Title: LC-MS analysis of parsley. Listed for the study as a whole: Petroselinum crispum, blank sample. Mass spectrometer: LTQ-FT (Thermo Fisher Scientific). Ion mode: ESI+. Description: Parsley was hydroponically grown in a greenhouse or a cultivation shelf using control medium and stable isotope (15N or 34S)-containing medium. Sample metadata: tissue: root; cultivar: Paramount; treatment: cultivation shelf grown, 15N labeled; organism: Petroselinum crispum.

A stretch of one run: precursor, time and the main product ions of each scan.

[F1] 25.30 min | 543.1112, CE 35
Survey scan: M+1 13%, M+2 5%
idx;M/Z;intensity
1;233.0864;6
2;309.1060;9
3;319.0732;5
4;336.2031;14
5;337.0596;100
6;412.0906;15
7;413.1255;73
8;525.2648;11

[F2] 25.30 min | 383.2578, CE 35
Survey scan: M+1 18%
idx;M/Z;intensity
1;113.0130;6
2;131.0499;25
3;235.1759;6
4;307.2513;100
5;308.2188;20
6;365.3297;22
7;366.3134;5

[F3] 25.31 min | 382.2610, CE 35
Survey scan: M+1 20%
idx;M/Z;intensity
1;113.0131;6
2;129.9949;22
3;130.9602;19
4;235.2043;7
5;306.2028;100
6;307.2062;89
7;364.3037;35

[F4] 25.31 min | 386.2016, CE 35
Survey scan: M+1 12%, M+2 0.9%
idx;M/Z;intensity
1;131.1075;18
2;132.0913;8
3;133.1340;6
4;237.1516;6
5;266.0624;16
6;309.2599;100
7;310.2416;14
8;350.2542;7
9;367.3083;32
10;368.2446;36

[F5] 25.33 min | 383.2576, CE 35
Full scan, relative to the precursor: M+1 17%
idx;M/Z;intensity
1;113.0247;5
2;131.0272;22
3;235.1509;7
4;307.1933;100
5;365.3146;18

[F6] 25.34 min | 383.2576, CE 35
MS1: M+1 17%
idx;M/Z;intensity
1;113.0231;6
2;131.0243;25
3;235.1852;6
4;307.2467;100
5;308.1879;17
6;365.3547;20
7;366.3257;4

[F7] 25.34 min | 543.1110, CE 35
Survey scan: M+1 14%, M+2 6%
idx;M/Z;intensity
1;233.1124;7
2;309.0048;10
3;319.1912;5
4;336.2132;15
5;337.0491;100
6;412.0739;16
7;413.1073;80
8;525.2790;14

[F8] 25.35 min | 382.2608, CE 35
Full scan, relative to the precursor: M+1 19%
idx;M/Z;intensity
1;113.0531;7
2;130.0178;23
3;131.0732;21
4;234.0863;5
5;235.1710;7
6;306.2169;100
7;307.2268;87
8;364.2643;39

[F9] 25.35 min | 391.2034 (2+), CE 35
idx;M/Z;intensity
1;148.9857;11
2;162.9386;6
3;176.9830;9
4;192.0155;5
5;279.1083;6
6;320.8484;25
7;338.3953;4
8;339.0435;21
9;373.1469;5
10;382.3461;22
11;383.2914;100

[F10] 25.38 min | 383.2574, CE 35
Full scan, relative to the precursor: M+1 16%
idx;M/Z;intensity
1;113.0512;6
2;131.0320;26
3;235.1757;7
4;307.2208;100
5;308.2075;22
6;365.2943;21
7;366.3064;5

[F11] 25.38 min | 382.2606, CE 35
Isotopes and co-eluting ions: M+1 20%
idx;M/Z;intensity
1;112.8974;8
2;130.0447;22
3;131.0331;22
4;234.1470;4
5;235.1998;7
6;306.1664;100
7;307.2220;97
8;364.3183;37

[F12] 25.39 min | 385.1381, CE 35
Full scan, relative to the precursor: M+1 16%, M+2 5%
idx;M/Z;intensity
1;130.9910;19
2;132.0951;10
3;205.0576;9
4;219.1785;5
5;223.1226;8
6;236.2675;5
7;247.1277;8
8;265.0935;57
9;307.2562;21
10;308.2556;100
11;309.2717;12
12;349.2530;16
13;366.4362;39
14;367.2390;82

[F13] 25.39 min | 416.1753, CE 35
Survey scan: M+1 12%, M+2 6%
idx;M/Z;intensity
1;320.8918;44
2;338.9546;100

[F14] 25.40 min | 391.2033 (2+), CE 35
idx;M/Z;intensity
1;148.8742;14
2;162.8836;5
3;177.0295;7
4;192.0507;6
5;320.8777;28
6;338.9409;21
7;373.0337;6
8;382.3050;21
9;383.3581;100

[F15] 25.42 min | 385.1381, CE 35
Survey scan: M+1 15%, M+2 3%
idx;M/Z;intensity
1;131.0325;11
2;132.1111;7
3;205.0121;11
4;219.1692;8
5;223.0162;12
6;228.9877;6
7;247.0966;9
8;264.2386;6
9;265.0793;73
10;307.2743;13
11;308.2388;58
12;309.3348;7
13;349.1021;27
14;367.2233;100

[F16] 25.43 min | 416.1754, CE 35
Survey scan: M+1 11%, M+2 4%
idx;M/Z;intensity
1;320.2957;9
2;320.9613;45
3;338.3044;14
4;338.9357;100
5;398.7119;14

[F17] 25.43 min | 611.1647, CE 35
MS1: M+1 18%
idx;M/Z;intensity
1;319.0785;21
2;449.1904;100
3;481.0837;6

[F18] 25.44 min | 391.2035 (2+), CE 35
idx;M/Z;intensity
1;148.8692;23
2;162.9193;6
3;167.0151;6
4;177.0705;8
5;192.0365;8
6;278.9085;6
7;320.8628;27
8;338.9821;21
9;373.1983;10
10;382.3000;25
11;383.4022;100

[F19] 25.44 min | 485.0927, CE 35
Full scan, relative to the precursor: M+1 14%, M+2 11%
idx;M/Z;intensity
1;355.1437;100
2;467.2458;7

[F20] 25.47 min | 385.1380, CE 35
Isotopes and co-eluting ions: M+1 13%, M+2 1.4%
idx;M/Z;intensity
1;131.0149;6
2;204.9865;11
3;219.1218;6
4;223.0928;12
5;229.1700;6
6;247.0872;10
7;264.2339;4
8;265.1089;75
9;308.2907;29
10;331.2305;4
11;349.1318;23
12;367.2102;100

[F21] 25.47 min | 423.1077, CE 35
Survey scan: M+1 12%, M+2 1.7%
idx;M/Z;intensity
1;170.9451;29
2;261.0139;100
3;405.2185;9

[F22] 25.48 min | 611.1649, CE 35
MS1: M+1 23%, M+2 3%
idx;M/Z;intensity
1;319.0622;26
2;449.1898;100
3;481.0793;7
4;593.2971;4

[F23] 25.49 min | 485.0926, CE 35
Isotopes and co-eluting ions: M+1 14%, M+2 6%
idx;M/Z;intensity
1;355.0712;100
2;467.2586;9

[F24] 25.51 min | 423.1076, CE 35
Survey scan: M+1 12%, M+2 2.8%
idx;M/Z;intensity
1;171.0077;30
2;260.9955;100
3;405.1632;9

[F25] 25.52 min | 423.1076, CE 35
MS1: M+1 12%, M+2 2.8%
idx;M/Z;intensity
1;170.9383;24
2;172.0114;7
3;261.0406;100
4;262.1186;30
5;405.1460;13
6;406.1934;5

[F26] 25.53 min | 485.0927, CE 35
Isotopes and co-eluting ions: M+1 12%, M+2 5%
idx;M/Z;intensity
1;337.1287;5
2;355.0535;100
3;467.2995;6

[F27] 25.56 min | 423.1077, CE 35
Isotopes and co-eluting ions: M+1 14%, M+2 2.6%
idx;M/Z;intensity
1;170.9362;31
2;261.0118;100
3;405.2105;9

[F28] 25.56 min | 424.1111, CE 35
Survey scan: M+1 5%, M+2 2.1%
idx;M/Z;intensity
1;170.9275;21
2;261.0332;100
3;262.0425;16
4;405.0935;12

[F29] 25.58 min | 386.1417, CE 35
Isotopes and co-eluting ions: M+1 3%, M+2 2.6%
idx;M/Z;intensity
1;205.1566;9
2;206.1214;9
3;219.1271;8
4;223.0849;9
5;229.1008;9
6;247.0413;7
7;265.0791;58
8;266.1204;52
9;308.2601;10
10;309.2483;25
11;349.2103;19
12;350.2236;19
13;367.1662;96
14;368.1560;100

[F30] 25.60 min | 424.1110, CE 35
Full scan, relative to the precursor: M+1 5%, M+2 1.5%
idx;M/Z;intensity
1;170.9492;26
2;172.0702;8
3;261.0261;100
4;262.1074;33
5;387.2134;4
6;405.1245;12
7;406.2005;4

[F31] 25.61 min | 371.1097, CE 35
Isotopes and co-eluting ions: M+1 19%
idx;M/Z;intensity
1;191.0125;14
2;203.1155;6
3;209.0590;100
4;325.3051;5
5;330.1110;6
6;353.1655;23
7;355.1990;12
8;358.8919;6
9;361.8238;9

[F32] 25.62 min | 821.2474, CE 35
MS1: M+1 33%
idx;M/Z;intensity
1;316.9983;41
2;463.8550;34
3;479.1145;25
4;483.3248;28
5;617.3949;39
6;629.5925;56
7;722.9567;25
8;754.5512;55
9;759.3270;30
10;787.6802;100
11;803.0695;25

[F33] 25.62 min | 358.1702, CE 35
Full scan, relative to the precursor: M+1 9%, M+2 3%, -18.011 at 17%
idx;M/Z;intensity
1;151.0165;100
2;152.9096;6
3;170.9837;12
4;183.1517;5
5;247.1236;12
6;294.9297;60
7;295.7896;8
8;305.7114;9
9;312.8913;26
10;314.2164;14
11;316.9178;8
12;340.2763;62
13;341.0361;40
14;348.7798;12

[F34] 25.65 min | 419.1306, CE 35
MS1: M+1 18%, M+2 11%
idx;M/Z;intensity
1;134.9342;5
2;153.0205;10
3;171.0493;22
4;333.1699;27
5;339.1551;6
6;357.2384;38
7;375.1728;100
8;401.2576;50

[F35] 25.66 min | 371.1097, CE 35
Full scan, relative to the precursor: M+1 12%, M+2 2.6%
idx;M/Z;intensity
1;191.0035;7
2;208.9799;100
3;255.1507;4
4;324.8839;7
5;353.2563;17
6;355.1162;6

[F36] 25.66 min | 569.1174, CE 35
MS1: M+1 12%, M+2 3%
idx;M/Z;intensity
1;455.0691;100

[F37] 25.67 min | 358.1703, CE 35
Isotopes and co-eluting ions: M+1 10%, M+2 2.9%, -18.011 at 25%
idx;M/Z;intensity
1;150.9592;73
2;257.9419;4
3;259.2779;7
4;268.2507;5
5;295.0830;37
6;312.9726;16
7;314.1194;4
8;326.9575;5
9;340.3614;100
10;341.1843;17
11;348.8314;12

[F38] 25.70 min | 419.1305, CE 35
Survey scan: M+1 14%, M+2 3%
idx;M/Z;intensity
1;134.9962;5
2;153.0281;12
3;171.1029;17
4;333.2330;28
5;339.2520;6
6;357.1849;36
7;375.1367;100
8;401.1477;55

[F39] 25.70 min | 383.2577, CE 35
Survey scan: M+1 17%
idx;M/Z;intensity
1;112.9983;5
2;131.0543;24
3;235.1394;8
4;307.3025;100
5;364.7034;4
6;365.4012;22

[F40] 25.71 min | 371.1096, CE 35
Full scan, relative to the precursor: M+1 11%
idx;M/Z;intensity
1;190.9903;6
2;209.0776;100
3;353.1703;6
4;355.2708;6

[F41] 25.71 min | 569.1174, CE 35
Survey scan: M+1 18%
idx;M/Z;intensity
1;455.0585;100

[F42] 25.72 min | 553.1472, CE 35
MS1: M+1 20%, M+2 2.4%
idx;M/Z;intensity
1;171.0307;5
2;261.0637;11
3;390.4498;10
4;391.1924;100
5;535.1645;6

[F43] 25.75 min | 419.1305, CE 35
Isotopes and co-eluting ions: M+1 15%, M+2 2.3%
idx;M/Z;intensity
1;134.9915;6
2;153.0153;12
3;171.0795;21
4;333.1957;29
5;339.2713;7
6;357.2336;40
7;375.1698;100
8;401.1295;55

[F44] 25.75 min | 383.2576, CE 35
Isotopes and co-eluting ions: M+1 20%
idx;M/Z;intensity
1;113.0570;5
2;131.0495;20
3;235.1664;10
4;307.2944;100
5;365.3047;26

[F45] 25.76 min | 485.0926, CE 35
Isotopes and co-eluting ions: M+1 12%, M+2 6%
idx;M/Z;intensity
1;355.0730;100
2;356.1256;95
3;467.2276;5
4;468.2785;10

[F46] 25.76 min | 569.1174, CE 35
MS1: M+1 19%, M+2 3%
idx;M/Z;intensity
1;369.3516;5
2;370.1131;5
3;455.0432;100
4;551.3036;4

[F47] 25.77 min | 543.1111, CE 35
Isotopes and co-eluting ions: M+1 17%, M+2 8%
idx;M/Z;intensity
1;233.0332;4
2;309.1674;9
3;319.1387;6
4;337.0510;100
5;413.0124;97
6;478.1024;9
7;525.3465;15

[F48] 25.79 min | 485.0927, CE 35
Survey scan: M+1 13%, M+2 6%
idx;M/Z;intensity
1;355.1205;100
2;356.0979;37
3;467.1648;7
4;468.1609;4

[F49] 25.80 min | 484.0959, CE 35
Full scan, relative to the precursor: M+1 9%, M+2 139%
idx;M/Z;intensity
1;354.0941;100
2;355.1809;35
3;466.3316;7

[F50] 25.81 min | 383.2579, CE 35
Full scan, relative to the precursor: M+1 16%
idx;M/Z;intensity
1;112.9871;4
2;131.0768;21
3;235.1239;6
4;307.1902;100
5;365.3586;22

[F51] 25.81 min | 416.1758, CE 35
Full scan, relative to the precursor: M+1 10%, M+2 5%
idx;M/Z;intensity
1;222.8359;4
2;320.8705;53
3;338.3347;12
4;338.9875;100
5;398.1860;13
6;399.0406;11

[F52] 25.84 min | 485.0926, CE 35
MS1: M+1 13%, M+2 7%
idx;M/Z;intensity
1;355.1127;100
2;356.1081;5
3;467.1581;7

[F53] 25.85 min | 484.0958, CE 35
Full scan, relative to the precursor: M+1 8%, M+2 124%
idx;M/Z;intensity
1;354.2294;100
2;355.1480;29
3;466.2307;9

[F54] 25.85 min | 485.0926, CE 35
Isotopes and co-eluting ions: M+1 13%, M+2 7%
idx;M/Z;intensity
1;355.1766;39
2;356.1828;90
3;357.0912;100
4;468.1764;8
5;469.1703;9

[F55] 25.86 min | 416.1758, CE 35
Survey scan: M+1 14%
idx;M/Z;intensity
1;222.9355;7
2;320.8925;75
3;324.9439;5
4;338.3857;10
5;339.0038;100
6;370.2720;10
7;371.1421;7
8;372.1625;5
9;398.3523;16
10;399.0906;9

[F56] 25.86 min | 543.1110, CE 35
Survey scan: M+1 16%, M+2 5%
idx;M/Z;intensity
1;233.1681;8
2;309.1442;10
3;336.1641;13
4;337.0842;100
5;412.0364;7
6;413.1830;76
7;477.9914;8
8;525.3178;16

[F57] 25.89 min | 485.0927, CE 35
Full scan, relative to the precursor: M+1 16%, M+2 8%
idx;M/Z;intensity
1;355.0899;100
2;467.1853;7

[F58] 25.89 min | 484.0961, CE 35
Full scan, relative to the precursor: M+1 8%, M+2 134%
idx;M/Z;intensity
1;201.1239;5
2;324.9241;7
3;336.1757;6
4;353.2266;19
5;354.1686;100
6;354.9639;6
7;424.9963;6

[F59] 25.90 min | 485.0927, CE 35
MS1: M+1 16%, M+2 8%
idx;M/Z;intensity
1;339.1654;4
2;355.0850;36
3;356.1583;95
4;357.1213;100
5;468.1305;9
6;469.1688;8

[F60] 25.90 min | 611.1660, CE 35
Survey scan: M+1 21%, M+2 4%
idx;M/Z;intensity
1;319.1327;22
2;449.1021;100
3;481.1274;8
